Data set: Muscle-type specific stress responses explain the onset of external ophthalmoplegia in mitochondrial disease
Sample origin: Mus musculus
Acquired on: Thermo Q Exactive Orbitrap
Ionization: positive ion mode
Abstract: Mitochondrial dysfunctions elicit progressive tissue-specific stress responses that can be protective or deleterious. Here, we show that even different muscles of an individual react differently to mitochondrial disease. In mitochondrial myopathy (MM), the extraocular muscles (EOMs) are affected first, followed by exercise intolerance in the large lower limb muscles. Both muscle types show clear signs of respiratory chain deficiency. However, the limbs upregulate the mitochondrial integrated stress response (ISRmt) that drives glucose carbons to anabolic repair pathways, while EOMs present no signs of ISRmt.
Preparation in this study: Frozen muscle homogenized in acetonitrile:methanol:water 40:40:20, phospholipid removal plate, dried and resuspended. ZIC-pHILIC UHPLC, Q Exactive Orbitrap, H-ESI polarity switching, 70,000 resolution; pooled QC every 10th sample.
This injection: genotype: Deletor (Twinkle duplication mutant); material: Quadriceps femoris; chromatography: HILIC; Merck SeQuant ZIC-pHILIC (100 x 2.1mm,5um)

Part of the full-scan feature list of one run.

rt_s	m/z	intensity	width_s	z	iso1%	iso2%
556	100.076	8.1e5	23	-	-	-
556	176.882	6.1e5	5	-	-	-
556	194.118	5.9e5	23	-	-	-
556	205.005	5.9e5	8	-	-	-
556	179.877	3.2e5	7	-	-	-
556	98.926	3.1e5	6	-	-	-
556	241.047	2.8e5	12	-	-	-
556	86.060	2.6e5	20	-	-	-
556	176.939	2.0e5	7	-	-	-
556	113.107	2.0e5	16	-	-	-
556	740.655	1.9e5	5	-	-	-
556	105.074	1.4e5	14	-	-	-
558	338.832	2.6e6	31	-	-	-
558	414.744	2.2e6	9	-	-	-
558	370.754	1.7e6	8	-	-	-
558	349.118	1.3e6	10	1	14	-
558	478.743	1.3e6	13	-	-	-
558	638.701	1.2e6	8	-	-	-
558	390.974	8.7e5	6	-	-	-
558	416.742	8.4e5	10	-	-	-
558	372.752	8.0e5	8	-	-	-
558	440.787	5.1e5	9	-	-	-
558	676.657	4.9e5	5	-	-	-
558	251.055	4.8e5	10	-	-	-
558	452.700	3.1e5	5	-	-	-
558	490.930	3.1e5	6	-	-	-
558	678.655	2.8e5	5	-	-	-
558	738.655	2.7e5	6	-	-	-
558	133.061	2.6e5	6	-	-	-
558	370.173	2.3e5	3	-	-	-
558	298.814	2.2e5	6	-	-	-
559	278.830	2.5e6	10	-	-	-
559	438.788	1.7e6	12	-	-	-
559	538.745	1.6e6	7	-	-	-
559	576.701	8.3e5	7	-	-	-
559	340.830	8.1e5	30	-	-	-
559	176.883	7.3e5	22	-	-	-
559	640.699	7.0e5	8	-	-	-
559	540.743	6.3e5	10	-	-	-
559	109.076	5.0e5	5	-	-	-
